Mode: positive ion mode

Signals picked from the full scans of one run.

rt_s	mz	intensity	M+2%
722	572.461	4.3e1	-
723	673.289	4.5e1	-
723	203.105	3.8e1	-
726	498.356	5.8e1	-
727	245.883	5.1e1	-
729	140.996	9.2e1	-
730	184.986	1.5e2	-
731	637.266	3.7e1	-
731	657.243	7.4e1	-
734	675.234	4.8e1	-
734	498.348	6.3e1	-
734	639.269	3.7e1	-
735	523.353	5.7e1	-
735	154.967	4.3e1	-
735	687.280	4.3e1	-
735	383.262	4.1e1	-
736	583.199	6.4e1	-
736	656.288	5.1e1	-
736	671.283	4.2e1	-
736	477.121	4.2e1	-
736	262.226	4.2e1	-
737	430.245	9.3e1	-
737	893.500	1.2e2	-
737	277.179	1.0e2	-
737	506.170	8.7e1	-
737	252.084	7.6e1	-
737	674.283	4.7e1	-
737	719.289	4.6e1	-
737	262.224	4.4e1	-
737	253.082	3.8e1	-
738	309.207	7.4e1	-
738	950.421	6.4e1	-
738	449.261	4.6e1	-
738	522.356	1.5e2	-
738	469.236	1.2e2	-
738	507.164	5.8e1	-
738	542.173	5.4e1	-
738	675.242	3.7e1	-
739	229.142	4.5e1	-
739	951.424	7.6e1	-
